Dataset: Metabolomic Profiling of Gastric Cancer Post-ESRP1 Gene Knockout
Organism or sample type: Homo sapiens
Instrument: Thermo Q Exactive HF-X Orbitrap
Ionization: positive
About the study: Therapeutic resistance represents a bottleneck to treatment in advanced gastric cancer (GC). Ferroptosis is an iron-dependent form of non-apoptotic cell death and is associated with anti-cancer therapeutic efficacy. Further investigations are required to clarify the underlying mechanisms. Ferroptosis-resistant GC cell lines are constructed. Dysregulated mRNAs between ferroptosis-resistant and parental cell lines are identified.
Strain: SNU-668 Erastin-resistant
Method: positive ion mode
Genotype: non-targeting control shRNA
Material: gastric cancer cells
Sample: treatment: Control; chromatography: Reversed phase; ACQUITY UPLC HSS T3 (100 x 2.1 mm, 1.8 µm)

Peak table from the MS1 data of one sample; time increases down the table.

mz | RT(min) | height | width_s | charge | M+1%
82.0142 | 3.33 | 7.1e6 | 7 | - | -
88.0761 | 3.33 | 6.2e6 | 5 | - | -
91.0451 | 3.35 | 1.7e6 | 42 | - | -
360.2120 | 3.35 | 1.4e6 | 3 | - | -
433.2468 | 3.35 | 1.0e6 | 3 | - | -
180.1016 | 3.35 | 7.7e5 | 5 | - | -
95.0442 | 3.36 | 5.5e6 | 3 | - | -
320.1596 | 3.36 | 9.5e5 | 5 | - | -
100.0246 | 3.37 | 9.4e6 | 9 | - | -
745.3757 | 3.37 | 9.8e5 | 5 | 2 | 61
172.0700 | 3.37 | 7.7e5 | 32 | - | -
102.0916 | 3.37 | 1.0e7 | 9 | - | -
83.5363 | 3.37 | 7.9e6 | 18 | - | -
373.2129 | 3.38 | 2.9e6 | 3 | 2 | 40
432.2794 | 3.38 | 1.8e6 | 3 | - | -
102.0222 | 3.38 | 1.6e6 | 46 | - | -
256.4674 | 3.38 | 1.6e6 | 4 | 3 | 45
384.1972 | 3.39 | 2.1e6 | 3 | 2 | 56
745.4177 | 3.39 | 1.6e6 | 3 | 1 | 40
88.0761 | 3.40 | 6.1e6 | 2 | - | -
190.0895 | 3.40 | 1.2e6 | 5 | - | -
245.1854 | 3.40 | 1.1e6 | 4 | - | -
103.5608 | 3.40 | 7.0e6 | 16 | - | -
171.5789 | 3.40 | 1.0e6 | 3 | - | -
261.1439 | 3.41 | 2.4e6 | 4 | - | -
329.1186 | 3.41 | 7.5e5 | 4 | - | -
102.0916 | 3.42 | 1.1e7 | 7 | - | -
162.5736 | 3.42 | 9.4e5 | 5 | - | -
130.0168 | 3.43 | 4.3e6 | 119 | - | -
194.0810 | 3.44 | 1.1e7 | 4 | 1 | 12
262.0555 | 3.44 | 1.8e6 | 3 | - | -
216.0627 | 3.44 | 1.3e6 | 4 | - | -
114.0735 | 3.45 | 9.0e6 | 6 | 1 | 6
88.0761 | 3.45 | 6.7e6 | 10 | - | -
396.1757 | 3.46 | 3.3e6 | 3 | 1 | 18
378.1654 | 3.47 | 1.4e6 | 3 | - | -
230.0895 | 3.47 | 1.2e6 | 3 | 2 | 34
82.0143 | 3.47 | 7.6e6 | 8 | 1 | 3
100.0247 | 3.48 | 9.3e6 | 7 | - | -
84.0960 | 3.48 | 1.7e6 | 6 | - | -
103.1120 | 3.49 | 8.6e6 | 12 | - | -
202.0859 | 3.51 | 1.2e6 | 3 | - | -
219.1124 | 3.51 | 9.9e5 | 3 | - | -
187.1075 | 3.51 | 1.2e6 | 3 | - | -
102.0916 | 3.52 | 1.1e7 | 5 | - | -
346.1965 | 3.52 | 3.4e6 | 4 | 1 | 19
83.0608 | 3.52 | 3.2e6 | 93 | - | -
357.2849 | 3.52 | 1.4e6 | 5 | - | -
90.0553 | 3.52 | 1.3e6 | 180 | - | -
408.2333 | 3.52 | 1.2e6 | 5 | - | -
83.5363 | 3.53 | 8.0e6 | 3 | - | -
95.0442 | 3.53 | 6.5e6 | 10 | - | -
209.1645 | 3.53 | 1.0e6 | 9 | - | -
114.0735 | 3.54 | 9.3e6 | 4 | - | -
385.3164 | 3.54 | 7.4e6 | 6 | 1 | 19
322.2482 | 3.54 | 7.4e6 | 7 | 1 | 22
398.2047 | 3.54 | 2.6e6 | 4 | 1 | 30
378.2145 | 3.54 | 2.3e6 | 7 | 1 | 22
202.1314 | 3.54 | 2.2e6 | 4 | 2 | 27
74.0326 | 3.54 | 1.9e6 | 7 | - | -
425.2234 | 3.54 | 1.3e6 | 8 | 1 | 35
190.6232 | 3.54 | 8.1e5 | 6 | - | -
476.3056 | 3.54 | 1.6e6 | 3 | - | -
82.0143 | 3.56 | 7.6e6 | 5 | - | -
84.0773 | 3.56 | 1.2e6 | 4 | - | -
214.0625 | 3.58 | 3.9e6 | 3 | - | -
81.5210 | 3.59 | 2.0e6 | 76 | - | -
216.0594 | 3.59 | 1.5e6 | 3 | - | -
73.5323 | 3.60 | 1.4e7 | 5 | - | -
114.0735 | 3.60 | 9.4e6 | 4 | - | -
130.0168 | 3.60 | 4.0e6 | 17 | - | -
90.5262 | 3.60 | 4.0e6 | 118 | - | -
115.0948 | 3.60 | 3.7e6 | 106 | - | -
245.1854 | 3.60 | 9.5e5 | 4 | - | -
82.0142 | 3.61 | 8.3e6 | 4 | - | -
88.0761 | 3.61 | 5.9e6 | 3 | - | -
335.1051 | 3.62 | 1.4e7 | 3 | 1 | 16
100.0247 | 3.62 | 9.9e6 | 8 | - | -
95.0442 | 3.62 | 6.2e6 | 5 | - | -
88.1125 | 3.62 | 4.7e6 | 52 | - | -
102.0916 | 3.64 | 1.0e7 | 8 | - | -
88.0761 | 3.64 | 6.6e6 | 5 | - | -
385.2436 | 3.64 | 8.5e5 | 3 | - | -
103.1120 | 3.65 | 7.7e6 | 5 | - | -
846.9085 | 3.65 | 9.0e5 | 4 | 2 | 83
83.0860 | 3.65 | 5.4e6 | 17 | - | -
81.0703 | 3.65 | 3.1e6 | 30 | - | -
88.1125 | 3.66 | 5.4e6 | 7 | - | -
95.0442 | 3.68 | 7.4e6 | 4 | - | -
104.0610 | 3.68 | 1.3e6 | 4 | - | -
114.0735 | 3.69 | 9.5e6 | 3 | - | -
102.0916 | 3.69 | 9.5e6 | 7 | - | -
125.9862 | 3.69 | 2.4e6 | 197 | - | -
520.3317 | 3.69 | 1.4e6 | 3 | - | -
243.1334 | 3.69 | 1.3e6 | 3 | - | -
144.0687 | 3.69 | 1.5e6 | 38 | - | -
437.8630 | 3.70 | 1.4e6 | 7 | - | -
132.1018 | 3.72 | 1.0e7 | 4 | - | -
95.0442 | 3.72 | 6.9e6 | 4 | - | -
201.1594 | 3.72 | 1.0e6 | 4 | - | -
